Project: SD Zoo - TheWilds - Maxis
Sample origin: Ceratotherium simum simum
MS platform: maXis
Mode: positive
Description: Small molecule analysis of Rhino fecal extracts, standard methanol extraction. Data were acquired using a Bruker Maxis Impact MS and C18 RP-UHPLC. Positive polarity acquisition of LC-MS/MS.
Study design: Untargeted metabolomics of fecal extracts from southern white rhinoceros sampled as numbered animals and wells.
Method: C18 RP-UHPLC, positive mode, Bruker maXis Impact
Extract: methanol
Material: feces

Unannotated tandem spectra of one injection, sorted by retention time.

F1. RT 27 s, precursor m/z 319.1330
Large: m/z 301.121; 319.133
Medium: m/z 136.062; 249.123; 283.110; 302.121
Small: m/z 84.960; 134.058; 161.066; 189.003; 203.120; 221.130; 228.981; 237.128; 250.140; 265.100; 284.112; 303.127

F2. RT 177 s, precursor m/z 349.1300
Large: m/z 183.081; 207.079
Medium: m/z 147.040; 166.052; 182.079; 195.082; 197.093; 208.089; 209.098; 221.098; 222.097; 223.077; 225.089; 239.107; 249.088; 253.076; 267.104; 313.110

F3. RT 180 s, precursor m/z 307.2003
Large: m/z 305.092
Medium: m/z 263.071
Small: m/z 120.082; 135.087; 146.061; 175.008; 192.063; 234.094; 235.076; 236.080; 259.084; 260.088; 262.083; 278.081; 287.082; 288.070; 292.072; 307.204

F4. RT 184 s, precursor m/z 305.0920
Large: m/z 305.092
Medium: m/z 120.082; 178.087; 206.084; 247.109; 265.119; 289.117
Small: m/z 174.084; 201.101; 216.093; 230.097; 249.063; 257.135; 262.106; 268.115; 285.132; 286.203; 287.092

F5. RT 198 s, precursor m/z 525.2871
Large: m/z 525.284
Medium: m/z 209.078; 255.129; 279.121; 281.135; 283.120; 299.116; 301.131; 317.125; 319.143; 509.278
Small: m/z 123.044; 163.037; 237.119; 267.156; 273.135; 491.268; 507.261

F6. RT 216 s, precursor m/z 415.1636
Large: m/z 245.070; 263.080
Medium: m/z 209.049; 227.059
Small: m/z 105.072; 153.021; 171.031; 189.046; 211.096; 225.073; 228.062; 246.072; 261.039; 264.084; 267.073; 270.119; 281.089; 298.107

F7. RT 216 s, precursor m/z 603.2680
Large: m/z 263.081; 415.165
Medium: m/z 227.059; 245.074; 416.169
Small: m/z 137.058; 139.041; 217.095; 264.085; 269.136; 281.090; 330.163; 373.059; 413.144; 419.170; 430.175; 433.173; 464.183

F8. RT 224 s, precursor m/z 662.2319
Large: m/z 295.097
Medium: m/z 267.102; 296.100; 313.107
Small: m/z 225.091; 249.091; 253.086; 268.105; 277.085; 285.114; 297.103; 314.112

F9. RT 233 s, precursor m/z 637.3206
Large: m/z 287.139; 305.149; 344.172
Medium: m/z 148.075; 245.130; 288.144; 303.135; 306.153; 321.145; 343.166; 345.173; 469.256; 512.243; 637.326
Small: m/z 450.198; 470.257; 489.124; 533.121

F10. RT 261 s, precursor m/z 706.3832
Large: m/z 706.383
Medium: m/z 581.297
Small: m/z 123.041; 223.096; 239.094; 283.118; 331.080; 333.123; 373.097; 383.091; 389.131; 411.187; 439.187; 456.218; 582.300; 644.017

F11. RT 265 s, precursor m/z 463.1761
Large: m/z 133.065; 253.088
Medium: m/z 107.049; 145.066; 225.092; 254.090; 261.090; 279.102; 295.099; 427.152; 445.162
Small: m/z 211.077; 255.094; 381.147; 391.139; 399.157; 409.147; 417.189

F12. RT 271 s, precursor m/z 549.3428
Large: m/z 300.183
Medium: m/z 299.177; 301.188; 424.261; 425.266; 549.345
Small: m/z 95.091; 123.079; 195.097; 241.175; 257.166; 271.138; 283.092; 285.161; 300.127; 301.142; 426.270; 547.283

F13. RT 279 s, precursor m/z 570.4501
Large: m/z 570.449
Medium: m/z 142.124; 244.237; 314.242; 432.195; 552.436
Small: m/z 227.214; 237.111; 255.184; 265.129; 311.147; 371.199; 433.201; 434.212; 446.211; 465.378; 466.381; 553.443

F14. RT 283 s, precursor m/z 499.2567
Large: m/z 287.117; 305.127
Medium: m/z 269.106; 306.132; 323.136; 499.260
Small: m/z 123.042; 188.073; 213.080; 231.090; 237.104; 251.095; 251.126; 257.109; 267.120; 288.123; 307.132; 497.313

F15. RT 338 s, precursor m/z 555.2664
Large: m/z 555.260
Medium: m/z 285.241; 537.249
Small: m/z 123.042; 179.067; 179.107; 193.084; 209.078; 235.132; 243.115; 299.146; 432.189; 467.210; 467.244; 482.220; 495.248; 509.258; 538.247

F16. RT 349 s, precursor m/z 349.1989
Large: m/z 349.198
Small: m/z 193.086; 293.131

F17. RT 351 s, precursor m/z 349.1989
Large: m/z 349.198
Small: m/z 123.081; 171.032; 175.025; 190.964; 235.090; 251.123; 347.216

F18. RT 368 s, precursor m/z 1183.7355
Large: m/z 1183.738
Small: m/z 453.269; 569.272; 602.314

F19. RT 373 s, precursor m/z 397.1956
Large: m/z 397.199
Medium: m/z 209.077
Small: m/z 91.055; 121.103; 123.039; 123.083; 131.005; 163.073; 216.922; 223.095; 235.129; 237.111; 379.189

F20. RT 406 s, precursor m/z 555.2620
Large: m/z 553.281; 555.259
Medium: m/z 465.231; 523.269; 552.265
Small: m/z 137.058; 181.082; 197.077; 255.123; 453.259; 464.218; 466.230; 507.235; 509.265; 524.275; 525.251; 535.272; 537.250

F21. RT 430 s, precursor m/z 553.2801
Large: m/z 553.281
Medium: m/z 181.080; 551.263
Small: m/z 121.062; 123.043; 163.075; 195.098; 197.080; 209.079; 251.121; 279.166; 309.129; 309.166; 351.185; 478.247; 480.258; 481.279; 525.292

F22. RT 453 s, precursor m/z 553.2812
Large: m/z 553.282
Medium: m/z 535.274; 550.253; 551.264
Small: m/z 123.044; 137.058; 163.075; 164.082; 197.075; 209.079; 255.115; 309.165; 422.256; 461.236; 478.230; 490.266; 524.238; 534.371

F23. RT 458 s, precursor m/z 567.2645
Large: m/z 567.258
Medium: m/z 123.041; 510.225; 523.269; 524.245; 525.251; 565.292
Small: m/z 209.078; 223.093; 265.102; 282.278; 353.264; 481.238; 496.271; 509.236; 539.267; 549.258; 565.245

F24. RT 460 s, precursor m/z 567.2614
Large: m/z 524.244; 567.258
Medium: m/z 510.227; 523.269; 525.249; 539.263; 565.279
Small: m/z 181.085; 195.104; 209.076; 237.108; 267.121; 310.313; 495.282; 505.261; 509.221; 511.229; 540.280

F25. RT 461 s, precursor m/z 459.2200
Large: m/z 457.349
Medium: m/z 137.056; 179.107; 181.083; 255.123
Small: m/z 123.043; 123.081; 153.053; 165.087; 183.062; 193.084; 251.123; 267.121; 269.131; 313.200; 329.161; 331.213; 457.240

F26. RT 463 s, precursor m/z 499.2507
Large: m/z 123.043; 137.059; 181.084; 183.064; 193.085; 237.111; 253.142
Medium: m/z 153.053; 177.090; 195.101; 197.081; 223.096; 255.122; 267.121; 311.139; 325.161; 351.179; 369.191

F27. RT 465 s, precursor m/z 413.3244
Large: m/z 413.321
Medium: m/z 123.041
Small: m/z 109.066; 151.149; 195.100; 209.077; 217.117; 223.094; 228.998; 237.117; 251.088; 255.116; 411.201

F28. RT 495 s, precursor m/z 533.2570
Large: m/z 123.040; 123.079; 181.085; 193.082; 197.073; 237.113; 255.122; 509.291; 533.257
Medium: m/z 137.056; 153.095; 183.061; 195.102; 221.114; 271.116; 435.247; 449.232; 508.255

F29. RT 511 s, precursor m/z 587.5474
Large: m/z 587.550
Medium: m/z 123.040; 209.076
Small: m/z 137.055; 179.067; 181.085; 193.087; 195.103; 197.079; 200.955; 235.127; 239.093; 251.127; 253.103; 253.134; 255.121; 265.108; 267.118

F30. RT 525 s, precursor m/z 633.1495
Large: m/z 633.148
Small: m/z 123.043; 137.055; 165.050; 181.083; 183.062; 197.082; 209.080; 211.096; 237.103; 255.121; 267.119; 269.136; 295.148; 327.136; 329.154; 631.349; 631.459

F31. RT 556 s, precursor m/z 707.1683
Large: m/z 707.169
Medium: m/z 123.042
Small: m/z 181.084; 193.083; 197.079; 209.080; 223.091; 237.109; 253.107; 255.059; 255.120; 295.152; 329.160; 355.069; 356.071; 369.187; 403.194; 705.373

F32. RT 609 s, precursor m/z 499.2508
Large: m/z 123.042; 181.083; 255.120
Medium: m/z 137.056; 158.966; 177.087; 179.067; 195.099; 197.078; 209.077; 235.129; 237.109; 251.125; 295.150; 309.164; 311.141; 369.188; 497.270

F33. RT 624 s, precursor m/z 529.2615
Large: m/z 123.041; 181.083; 209.078; 267.120
Medium: m/z 137.057; 158.963; 165.052; 193.085; 195.100; 197.081; 223.094; 237.109; 253.105; 255.121; 281.136; 325.160; 527.279; 529.258

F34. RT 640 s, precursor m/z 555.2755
Large: m/z 123.041; 181.084; 237.109
Medium: m/z 137.057; 179.068; 193.082; 195.100; 197.081; 209.080; 211.093; 223.093; 226.951; 235.132; 251.126; 253.105; 295.151; 311.147; 553.277

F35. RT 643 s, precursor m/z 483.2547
Large: m/z 123.042; 181.082; 195.099; 223.095; 237.111; 295.155
Medium: m/z 121.062; 137.058; 179.068; 193.085; 209.079; 235.133; 255.122; 293.139; 293.171; 353.196; 481.245; 483.251

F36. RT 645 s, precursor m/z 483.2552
Large: m/z 123.041; 181.082; 237.109
Medium: m/z 137.056; 165.051; 179.068; 183.062; 195.098; 209.079; 223.093; 235.131; 251.124; 255.122; 267.120; 295.153; 353.195; 481.240; 483.256

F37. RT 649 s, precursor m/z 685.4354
Large: m/z 685.435
Small: m/z 137.057; 158.964; 179.069; 181.085; 193.083; 195.099; 197.079; 209.077; 216.922; 237.109; 255.122; 293.135; 295.151; 329.160; 369.186; 381.189; 385.179

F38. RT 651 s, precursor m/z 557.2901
Large: m/z 123.042; 181.083; 195.101; 237.110; 295.151
Medium: m/z 137.056; 158.965; 179.106; 183.060; 197.077; 209.079; 235.130; 253.143; 269.135; 311.147; 313.160; 555.279; 557.283

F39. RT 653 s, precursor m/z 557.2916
Large: m/z 123.041; 181.083; 195.099; 237.110; 295.153
Medium: m/z 137.056; 158.963; 177.088; 193.084; 197.079; 221.117; 223.094; 251.126; 255.117; 309.169; 311.147; 555.324; 557.295

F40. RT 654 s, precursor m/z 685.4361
Large: m/z 685.435
Small: m/z 123.043; 137.056; 181.084; 183.061; 193.083; 195.100; 197.079; 209.078; 216.924; 237.110; 255.121; 267.119; 295.152; 311.145; 369.184; 385.181; 683.429

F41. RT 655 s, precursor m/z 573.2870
Large: m/z 123.042; 181.084; 237.109
Medium: m/z 137.058; 179.068; 183.061; 195.098; 197.077; 209.078; 235.131; 239.125; 251.126; 255.121; 269.133; 295.151; 311.146; 313.164; 329.157

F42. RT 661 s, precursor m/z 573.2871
Large: m/z 123.042; 181.083; 329.156
Medium: m/z 137.056; 179.066; 193.084; 195.100; 197.080; 209.077; 211.093; 223.093; 237.108; 255.121; 267.121; 269.135; 295.152; 309.165; 313.160

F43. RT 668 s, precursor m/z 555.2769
Large: m/z 123.041; 181.084; 237.109; 295.151
Medium: m/z 137.057; 179.068; 195.099; 197.078; 209.079; 211.093; 223.093; 226.949; 235.131; 251.122; 253.104; 255.120; 553.259; 553.298

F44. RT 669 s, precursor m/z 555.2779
Large: m/z 123.042; 181.084; 195.099; 197.079; 237.109; 295.151
Medium: m/z 179.069; 179.106; 193.083; 209.079; 216.921; 223.093; 226.953; 235.133; 251.124; 253.139; 255.118; 553.263

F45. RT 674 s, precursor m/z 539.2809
Large: m/z 282.279
Medium: m/z 123.042; 181.083; 193.085; 209.076; 237.110; 281.295; 283.282; 295.152; 299.307
Small: m/z 137.057; 195.096; 197.078; 235.131; 251.127; 277.141; 293.137; 539.281

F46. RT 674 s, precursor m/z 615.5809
Large: m/z 615.579
Medium: m/z 123.041; 137.057; 181.083; 237.109; 255.121; 329.158
Small: m/z 195.098; 197.078; 209.078; 239.125; 251.126; 253.142; 293.140; 295.154; 311.147; 313.160; 323.144

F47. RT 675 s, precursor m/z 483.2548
Large: m/z 123.042; 223.095; 237.108; 295.151
Medium: m/z 137.057; 177.088; 179.068; 181.083; 193.083; 195.099; 197.079; 209.078; 221.114; 235.132; 255.120; 353.193; 481.238; 483.255

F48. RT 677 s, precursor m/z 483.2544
Large: m/z 123.042; 181.084; 195.099; 237.110; 295.150
Medium: m/z 121.062; 137.057; 163.073; 183.063; 193.083; 209.078; 221.113; 223.094; 235.131; 251.125; 351.178; 481.273; 483.252

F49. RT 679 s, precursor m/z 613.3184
Large: m/z 123.041; 137.058; 181.085; 195.100; 209.079; 237.111; 255.121; 295.151; 307.151; 329.156
Medium: m/z 223.093; 251.126; 293.141; 309.166; 311.147; 313.161; 611.317; 613.317

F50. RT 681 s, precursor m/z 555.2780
Large: m/z 123.042; 181.083; 237.110
Medium: m/z 137.057; 179.070; 193.083; 195.098; 197.079; 209.079; 251.124; 255.120; 293.136; 295.152; 309.166; 311.148; 313.165; 553.294; 555.278

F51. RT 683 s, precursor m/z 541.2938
Large: m/z 123.041; 181.083; 195.099; 237.110
Medium: m/z 137.057; 197.077; 209.079; 221.115; 223.092; 235.129; 251.125; 255.120; 267.118; 283.280; 293.139; 295.150; 539.281; 541.298

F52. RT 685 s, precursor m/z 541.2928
Large: m/z 123.042; 181.084; 237.110; 295.151
Medium: m/z 137.058; 163.073; 179.070; 193.085; 195.099; 197.079; 209.081; 223.095; 235.129; 255.123; 267.120; 279.120; 293.172; 539.281

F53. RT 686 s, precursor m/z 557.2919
Large: m/z 123.042; 181.083; 195.097; 237.110; 255.121
Medium: m/z 137.058; 193.082; 197.078; 209.080; 211.093; 223.094; 251.125; 295.153; 309.167; 311.146; 325.161; 555.308; 557.294

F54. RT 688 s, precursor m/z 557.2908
Large: m/z 123.042; 181.083; 195.099
Medium: m/z 137.058; 158.965; 179.105; 197.077; 209.081; 221.115; 226.953; 235.129; 237.109; 253.105; 255.119; 295.151; 313.162; 555.276; 557.290

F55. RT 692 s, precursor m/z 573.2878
Large: m/z 123.042; 137.056; 181.084; 197.079; 329.155
Medium: m/z 165.053; 183.062; 195.100; 211.094; 237.110; 251.124; 253.105; 255.119; 267.119; 295.150; 311.143; 313.164; 573.295

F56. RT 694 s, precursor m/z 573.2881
Large: m/z 123.042; 137.057; 181.084; 237.109
Medium: m/z 179.067; 183.062; 193.086; 195.099; 197.077; 223.096; 251.124; 255.117; 295.151; 311.145; 325.162; 329.155; 369.191; 573.283

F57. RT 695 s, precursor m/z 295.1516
Large: m/z 179.067; 237.110
Medium: m/z 90.977; 123.042; 158.965; 181.084; 195.099; 235.094; 235.129; 238.109; 293.137; 293.170; 295.150
Small: m/z 179.103; 180.070; 205.079; 207.098; 237.145

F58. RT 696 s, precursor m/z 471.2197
Large: m/z 123.042; 181.084; 209.079
Medium: m/z 121.063; 137.058; 163.072; 177.089; 183.063; 193.085; 195.099; 197.077; 211.094; 223.093; 237.108; 255.122; 267.119; 281.138; 469.238

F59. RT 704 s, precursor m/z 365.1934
Large: m/z 90.977; 121.063; 123.041; 179.068; 237.108; 365.191
Medium: m/z 137.058; 158.965; 193.084; 226.952; 235.132; 249.110; 277.140; 293.134; 295.120; 307.151; 309.166; 363.180

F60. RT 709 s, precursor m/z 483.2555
Large: m/z 123.042; 237.109; 295.152
Medium: m/z 137.057; 177.088; 179.068; 181.083; 193.082; 195.099; 209.079; 223.095; 235.130; 251.124; 255.121; 293.175; 351.178; 481.273; 483.255

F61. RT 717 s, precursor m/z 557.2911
Large: m/z 123.042; 181.084; 195.099; 237.111; 295.152
Medium: m/z 137.058; 197.078; 209.078; 223.093; 239.124; 251.127; 255.121; 309.169; 311.145; 313.160; 555.285; 555.310; 557.292

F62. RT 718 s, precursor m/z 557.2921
Large: m/z 123.041; 181.083; 195.099; 197.078; 237.109; 255.121
Medium: m/z 137.057; 179.066; 183.062; 193.082; 209.077; 223.094; 251.126; 295.150; 309.167; 311.146; 555.314; 557.299

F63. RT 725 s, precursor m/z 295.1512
Large: m/z 90.977; 179.067; 237.109
Medium: m/z 123.042; 158.964; 180.074; 195.098; 235.092; 235.130; 238.111; 293.132; 295.151
Small: m/z 163.075; 177.090; 181.083; 196.104; 221.116; 293.172
